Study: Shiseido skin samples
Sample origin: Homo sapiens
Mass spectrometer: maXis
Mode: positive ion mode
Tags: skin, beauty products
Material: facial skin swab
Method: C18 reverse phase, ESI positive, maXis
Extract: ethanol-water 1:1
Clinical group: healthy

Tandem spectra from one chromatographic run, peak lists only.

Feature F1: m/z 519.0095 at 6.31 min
277.097   22 | 395.982   18 | 413.716   16 | 443.295   22 | 481.820   17 |
498.498   78 | 507.498   65 | 507.999   28 | 510.000   25 | 517.370   100

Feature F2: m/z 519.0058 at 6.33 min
186.990   19 | 347.993   17 | 442.486   14 | 454.934   13 | 498.495   62 |
498.994   14 | 507.499   72 | 508.021   16 | 517.323   18 | 517.371   100

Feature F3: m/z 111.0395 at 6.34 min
87.003   37 | 93.958   37 | 94.956   51 | 97.026   56 | 99.014   51 |
100.031   100

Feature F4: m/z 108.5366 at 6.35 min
79.021   82 | 88.028   100 | 89.012   82

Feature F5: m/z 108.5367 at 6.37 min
78.546   5 | 79.012   5 | 88.024   33 | 90.525   65 | 97.031   29 |
98.512   100 | 99.533   76

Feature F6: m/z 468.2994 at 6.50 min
232.133   8 | 251.074   10 | 346.041   9 | 450.245   9 | 458.305   9 |
465.298   12 | 465.739   7 | 465.795   21 | 466.298   11 | 468.300   100

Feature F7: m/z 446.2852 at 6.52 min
226.906   9 | 235.900   11 | 392.822   9 | 421.167   9 | 428.844   13 |
436.795   11 | 443.774   34 | 444.295   11 | 444.335   18 | 446.286   100

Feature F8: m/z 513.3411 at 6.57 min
308.197   9 | 330.973   9 | 371.236   9 | 381.155   12 | 433.199   9 |
499.486   9 | 499.942   9 | 511.173   10 | 511.258   17 | 513.341   100

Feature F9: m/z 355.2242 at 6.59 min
189.043   100 | 237.208   59 | 251.087   51 | 300.902   59 | 307.271   66 |
333.053   59 | 341.856   62 | 352.221   56 | 352.928   55 | 353.205   56

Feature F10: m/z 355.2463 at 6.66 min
268.947   2 | 285.142   2 | 295.149   2 | 308.928   2 | 320.874   2 |
323.062   3 | 327.225   2 | 331.299   2 | 353.220   3 | 355.244   100

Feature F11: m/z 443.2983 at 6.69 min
241.116   65 | 262.921   99 | 272.825   72 | 300.867   63 | 301.146   71 |
315.236   77 | 377.847   100 | 396.846   63 | 431.529   67 | 441.379   74

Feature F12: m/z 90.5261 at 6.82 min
79.019   66 | 88.024   100

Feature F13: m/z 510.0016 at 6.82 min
233.072   27 | 251.082   23 | 256.884   20 | 321.120   19 | 400.347   19 |
454.814   23 | 479.267   20 | 498.492   20 | 498.988   24 | 507.504   100

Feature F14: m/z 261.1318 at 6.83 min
83.087   8 | 136.952   11 | 165.126   6 | 166.923   11 | 194.906   7 |
234.914   7 | 242.085   7 | 261.129   100

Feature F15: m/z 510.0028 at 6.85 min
109.102   16 | 177.152   16 | 311.298   19 | 311.331   18 | 415.838   17 |
463.248   17 | 498.490   25 | 499.486   17 | 502.371   18 | 507.500   100

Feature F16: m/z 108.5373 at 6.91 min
81.521   28 | 90.526   46 | 92.168   6 | 96.007   21 | 97.028   62 |
97.513   26 | 98.513   82 | 99.530   100 | 100.031   21 | 108.536   70

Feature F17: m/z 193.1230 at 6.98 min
111.113   34 | 115.139   31 | 116.002   22 | 116.997   22 | 134.012   46 |
156.969   27 | 174.978   100 | 176.974   17 | 183.834   10 | 184.051   10

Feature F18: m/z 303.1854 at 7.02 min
238.852   18 | 267.160   6 | 268.956   15 | 285.135   17 | 285.177   43 |
285.234   4 | 285.297   15 | 286.283   9 | 301.218   19 | 303.183   100

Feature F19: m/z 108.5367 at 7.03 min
79.019   56 | 87.005   81 | 88.022   80 | 90.950   51 | 100.032   100

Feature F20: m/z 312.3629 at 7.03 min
99.118   1 | 214.952   2 | 232.941   1 | 247.869   2 | 252.134   2 |
272.892   1 | 291.246   1 | 299.897   1 | 312.362   100

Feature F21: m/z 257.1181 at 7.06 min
164.020   53 | 205.040   53 | 220.067   45 | 225.027   44 | 226.102   47 |
237.110   44 | 239.106   65 | 246.103   82 | 248.115   89 | 257.118   100

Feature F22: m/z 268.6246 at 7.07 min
169.034   74 | 186.051   50 | 187.053   49 | 190.015   54 | 195.060   96 |
246.115   53 | 248.118   51 | 254.072   75 | 257.119   100 | 264.033   60

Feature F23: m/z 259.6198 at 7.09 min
135.089   56 | 164.109   75 | 182.017   100 | 202.053   76 | 210.013   46 |
222.082   63 | 238.075   48 | 239.076   56 | 248.112   52 | 254.069   89

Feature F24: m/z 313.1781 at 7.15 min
136.049   6 | 161.058   3 | 161.096   7 | 203.109   3 | 231.088   3 |
253.036   2 | 273.885   3 | 276.934   3 | 311.189   15 | 313.177   100

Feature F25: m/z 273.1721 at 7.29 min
106.109   2 | 154.058   19 | 154.180   1 | 155.057   6 | 196.914   8 |
235.897   2 | 237.058   8 | 240.213   2 | 263.076   8 | 273.170   100

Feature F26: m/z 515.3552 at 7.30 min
239.149   9 | 249.841   10 | 360.369   7 | 398.273   7 | 399.205   6 |
445.006   7 | 457.358   7 | 513.362   15 | 513.455   7 | 515.353   100

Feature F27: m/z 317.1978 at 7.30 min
148.053   6 | 189.082   5 | 198.076   7 | 219.058   10 | 222.927   6 |
264.086   8 | 281.174   12 | 283.264   17 | 299.185   14 | 317.200   100

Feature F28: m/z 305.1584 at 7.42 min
143.896   3 | 188.975   13 | 272.884   9 | 279.110   11 | 286.183   13 |
292.182   16 | 303.239   14 | 305.158   100

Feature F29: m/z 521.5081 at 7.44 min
177.112   21 | 233.073   31 | 432.102   21 | 496.052   22 | 498.494   72 |
507.502   100 | 507.999   64 | 509.494   29 | 519.008   25 | 519.253   24

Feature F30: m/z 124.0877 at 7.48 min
123.091   11 | 124.036   8 | 124.086   100

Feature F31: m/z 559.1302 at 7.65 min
188.056   8 | 199.096   8 | 386.880   11 | 507.499   9 | 526.049   7 |
539.314   10 | 556.290   8 | 557.330   8 | 557.404   13 | 559.129   100

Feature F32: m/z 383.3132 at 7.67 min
134.941   4 | 153.096   5 | 200.175   5 | 240.200   4 | 275.080   5 |
305.285   4 | 358.229   5 | 381.283   5 | 381.403   6 | 383.313   100

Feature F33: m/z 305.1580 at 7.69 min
90.974   8 | 162.906   11 | 216.896   2 | 283.110   7 | 291.897   9 |
305.156   100

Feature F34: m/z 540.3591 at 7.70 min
203.953   11 | 248.920   8 | 312.956   8 | 341.855   8 | 372.227   8 |
480.474   9 | 507.501   11 | 530.367   9 | 538.642   8 | 540.355   100

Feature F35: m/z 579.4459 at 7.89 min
133.085   9 | 311.294   100 | 312.296   26 | 389.871   8 | 436.065   8 |
516.803   10 | 553.831   8 | 572.353   8 | 577.526   9 | 579.441   8

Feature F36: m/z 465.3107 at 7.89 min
223.058   58 | 311.295   46 | 337.099   33 | 347.307   42 | 353.207   31 |
382.316   47 | 446.379   39 | 463.398   65 | 463.797   41 | 465.311   100

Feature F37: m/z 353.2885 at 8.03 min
117.074   14 | 121.068   20 | 139.082   20 | 227.950   22 | 308.897   13 |
324.231   22 | 331.302   20 | 349.302   14 | 350.846   13 | 353.289   100

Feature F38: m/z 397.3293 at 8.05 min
116.108   12 | 151.865   11 | 225.184   13 | 237.216   8 | 240.107   14 |
305.134   9 | 331.922   8 | 367.191   11 | 379.338   11 | 397.334   100

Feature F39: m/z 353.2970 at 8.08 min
123.114   19 | 250.959   25 | 253.988   14 | 308.908   13 | 313.299   17 |
331.307   22 | 332.320   16 | 350.749   20 | 351.287   48 | 353.298   100

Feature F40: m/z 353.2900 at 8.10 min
95.015   48 | 215.024   45 | 222.910   46 | 276.860   47 | 288.858   46 |
313.295   38 | 318.096   43 | 331.309   65 | 341.156   61 | 351.284   100

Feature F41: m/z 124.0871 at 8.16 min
119.888   1 | 124.088   100

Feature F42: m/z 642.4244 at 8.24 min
161.114   74 | 234.179   62 | 349.244   75 | 391.293   73 | 400.330   61 |
455.330   66 | 481.362   57 | 624.459   69 | 640.425   100 | 640.473   56

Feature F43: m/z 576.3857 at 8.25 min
133.088   13 | 392.307   4 | 417.874   5 | 503.395   5 | 530.503   4 |
537.381   6 | 565.397   8 | 566.382   5 | 574.409   9 | 576.379   100

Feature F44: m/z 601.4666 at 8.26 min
216.158   7 | 395.826   7 | 418.742   7 | 536.702   5 | 597.304   5 |
598.402   31 | 598.899   62 | 599.403   33 | 599.903   8 | 601.468   100

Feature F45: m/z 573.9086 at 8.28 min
116.971   48 | 262.122   58 | 319.197   65 | 341.357   58 | 433.325   48 |
462.801   54 | 534.338   57 | 544.425   54 | 565.385   47 | 571.430   100

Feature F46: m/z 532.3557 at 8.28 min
177.110   7 | 193.104   7 | 229.146   8 | 349.165   8 | 365.946   7 |
452.790   8 | 507.277   7 | 513.363   8 | 525.283   7 | 532.359   100

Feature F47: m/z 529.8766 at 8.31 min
361.278   100 | 380.281   87 | 416.256   68 | 473.343   84 | 476.782   89 |
481.259   98 | 491.267   62 | 499.149   63 | 527.392   99 | 527.420   67

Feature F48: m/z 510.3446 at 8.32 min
99.119   7 | 177.114   6 | 213.162   5 | 391.189   5 | 396.862   5 |
481.823   5 | 499.847   7 | 505.911   5 | 507.501   5 | 510.345   100

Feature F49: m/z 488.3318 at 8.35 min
177.112   10 | 184.103   7 | 233.116   12 | 251.079   7 | 278.797   9 |
347.192   8 | 462.004   6 | 470.215   7 | 485.097   9 | 488.333   100

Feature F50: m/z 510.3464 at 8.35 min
90.065   17 | 97.099   16 | 160.971   15 | 252.047   15 | 385.371   24 |
395.478   14 | 426.808   13 | 462.981   13 | 491.768   20 | 510.347   100

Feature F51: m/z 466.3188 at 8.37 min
105.847   16 | 340.219   100 | 380.002   61 | 411.744   10 | 418.805   55 |
434.745   42 | 441.322   57 | 447.810   77 | 455.323   76

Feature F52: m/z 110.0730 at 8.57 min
109.074   21 | 110.073   100

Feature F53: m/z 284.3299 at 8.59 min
143.087   18 | 192.882   17 | 220.905   12 | 236.890   13 | 240.919   15 |
279.915   12 | 281.903   13 | 282.285   25 | 284.329   100

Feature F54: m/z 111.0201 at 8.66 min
90.892   100

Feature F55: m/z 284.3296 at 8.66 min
139.117   16 | 198.874   10 | 238.874   9 | 240.921   24 | 244.882   12 |
259.022   3 | 279.909   18 | 284.331   100

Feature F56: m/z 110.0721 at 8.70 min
98.962   59 | 110.073   100

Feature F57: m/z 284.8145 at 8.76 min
177.115   37 | 192.877   40 | 222.903   47 | 238.108   76 | 240.920   100 |
262.896   19 | 263.886   45 | 279.913   27 | 283.227   50 | 283.278   34

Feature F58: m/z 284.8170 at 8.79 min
148.930   48 | 158.962   72 | 216.926   100 | 222.910   58 | 227.122   78 |
240.915   65 | 243.902   79 | 256.878   70 | 262.893   34 | 281.902   66

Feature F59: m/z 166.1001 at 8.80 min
123.091   34 | 124.086   50 | 126.067   44 | 137.081   20 | 166.098   100

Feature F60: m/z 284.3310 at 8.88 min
95.079   12 | 163.907   14 | 224.072   15 | 225.117   18 | 240.919   12 |
259.899   9 | 279.912   12 | 284.332   100

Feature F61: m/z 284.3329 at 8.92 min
147.990   25 | 148.010   19 | 215.893   17 | 216.923   33 | 218.938   14 |
222.902   17 | 238.921   12 | 240.064   4 | 284.329   100

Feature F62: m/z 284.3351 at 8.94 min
158.961   76 | 183.170   76 | 186.895   100 | 226.949   55 | 259.787   21 |
282.276   88

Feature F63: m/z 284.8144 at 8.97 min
80.948   100 | 133.115   65 | 158.966   60 | 200.925   49 | 222.911   78 |
233.914   54 | 240.870   72 | 251.904   80 | 263.886   46 | 283.281   82

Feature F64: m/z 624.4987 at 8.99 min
170.114   7 | 308.222   21 | 402.332   23 | 403.339   12 | 404.341   7 |
444.771   12 | 481.785   7 | 622.021   7 | 622.763   8 | 624.499   100

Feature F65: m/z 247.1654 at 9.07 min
124.087   100 | 125.847   4 | 165.132   22

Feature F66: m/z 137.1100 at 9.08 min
137.066   14 | 137.085   29 | 137.108   100

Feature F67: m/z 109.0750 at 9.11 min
108.080   45 | 109.074   100 | 109.098   13

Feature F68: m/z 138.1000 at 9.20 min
105.071   25 | 138.102   100

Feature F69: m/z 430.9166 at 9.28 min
158.961   33 | 226.946   100 | 264.864   25 | 299.170   31 | 300.884   25 |
318.871   20 | 322.863   35 | 340.881   56 | 368.874   41 | 415.248   24

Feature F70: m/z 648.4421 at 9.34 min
98.985   9 | 173.076   8 | 423.829   7 | 464.391   9 | 481.991   9 |
628.744   10 | 644.667   7 | 645.969   16 | 646.464   10 | 648.437   100

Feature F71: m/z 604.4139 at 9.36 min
89.062   7 | 133.079   7 | 144.080   7 | 147.100   7 | 364.784   8 |
439.244   7 | 467.813   8 | 559.390   7 | 601.429   9 | 604.411   100

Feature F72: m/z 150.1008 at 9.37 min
109.074   48 | 116.971   100 | 140.062   91

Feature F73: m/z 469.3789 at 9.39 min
283.123   10 | 287.173   21 | 420.791   8 | 422.801   15 | 454.311   12 |
466.964   9 | 467.370   24 | 467.409   21 | 467.442   15 | 469.372   100

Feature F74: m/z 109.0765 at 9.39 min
101.358   5 | 109.076   100

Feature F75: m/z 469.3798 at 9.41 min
123.118   15 | 184.887   13 | 190.969   15 | 253.255   15 | 287.175   15 |
376.883   15 | 403.085   15 | 422.794   23 | 423.793   14 | 469.385   100

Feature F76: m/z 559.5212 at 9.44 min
240.915   15 | 260.927   13 | 308.909   26 | 322.871   14 | 348.976   13 |
362.849   13 | 382.829   14 | 400.849   14 | 494.831   14 | 559.517   100

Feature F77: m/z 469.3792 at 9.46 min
80.950   7 | 134.999   6 | 222.914   8 | 226.057   6 | 248.103   7 |
288.181   10 | 422.805   7 | 451.934   7 | 467.377   6 | 469.375   100

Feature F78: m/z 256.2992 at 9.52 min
89.061   13 | 124.089   18 | 178.173   14 | 216.125   27 | 238.099   11 |
239.156   34 | 256.298   100

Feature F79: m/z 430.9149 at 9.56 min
158.965   18 | 158.973   21 | 226.948   100 | 292.970   26 | 293.040   24 |
294.944   28 | 300.886   33 | 317.162   18 | 415.235   24 | 428.292   18

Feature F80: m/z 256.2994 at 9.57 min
129.983   19 | 188.116   10 | 217.110   6 | 228.110   16 | 231.013   3 |
239.142   30 | 240.156   13 | 256.297   100

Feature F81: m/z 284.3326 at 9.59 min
89.059   14 | 90.975   10 | 170.035   10 | 176.983   12 | 216.917   20 |
240.046   10 | 240.129   10 | 268.111   12 | 282.288   13 | 284.331   100

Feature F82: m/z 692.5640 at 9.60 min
316.297   11 | 376.280   30 | 377.298   8 | 446.398   8 | 502.824   9 |
503.332   8 | 538.636   8 | 555.597   8 | 690.488   9 | 692.566   100

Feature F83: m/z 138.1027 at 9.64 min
80.948   58 | 138.104   100

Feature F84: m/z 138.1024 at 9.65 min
120.057   28 | 138.101   100

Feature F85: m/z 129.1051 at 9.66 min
87.053   99 | 129.103   100

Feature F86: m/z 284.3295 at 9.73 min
112.079   25 | 148.935   29 | 155.058   17 | 177.116   35 | 190.103   25 |
216.917   41 | 240.265   23 | 241.130   21 | 279.907   19 | 284.330   100

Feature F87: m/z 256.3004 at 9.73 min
90.974   17 | 133.085   16 | 149.080   13 | 174.106   12 | 199.109   9 |
200.110   13 | 216.113   16 | 223.203   13 | 239.157   18 | 256.299   100

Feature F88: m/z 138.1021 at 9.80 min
121.077   29 | 138.104   100

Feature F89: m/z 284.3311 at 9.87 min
109.102   18 | 147.049   15 | 166.939   18 | 216.925   39 | 218.920   13 |
225.118   21 | 240.816   3 | 242.169   20 | 258.147   9 | 284.334   100

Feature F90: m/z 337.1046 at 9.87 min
132.988   22 | 151.098   22 | 199.959   15 | 212.169   20 | 263.169   11 |
268.961   28 | 268.997   22 | 335.310   19 | 337.103   100

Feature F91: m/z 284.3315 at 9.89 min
80.952   21 | 113.130   10 | 200.925   9 | 216.922   42 | 225.075   12 |
227.183   13 | 240.915   13 | 267.095   8 | 279.906   11 | 284.328   100

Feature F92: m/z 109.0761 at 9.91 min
93.045   11 | 109.075   100

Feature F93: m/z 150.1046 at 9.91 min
82.949   100 | 124.086   25

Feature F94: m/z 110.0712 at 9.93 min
108.518   19 | 110.072   100

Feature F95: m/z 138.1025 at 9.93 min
96.081   13 | 136.124   2 | 138.101   100

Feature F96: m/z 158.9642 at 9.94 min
90.975   100 | 158.961   10

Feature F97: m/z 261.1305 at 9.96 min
124.081   7 | 125.079   5 | 138.103   5 | 181.001   9 | 188.082   11 |
194.988   7 | 238.991   6 | 261.129   100

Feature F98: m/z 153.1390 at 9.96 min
152.022   2 | 152.063   7 | 152.086   10 | 152.126   17 | 153.111   7 |
153.137   100 | 153.191   9

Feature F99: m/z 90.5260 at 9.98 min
79.018   72 | 88.023   100

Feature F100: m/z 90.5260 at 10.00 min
78.879   7 | 79.018   36 | 79.034   7 | 88.024   100

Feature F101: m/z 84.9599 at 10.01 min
84.960   100
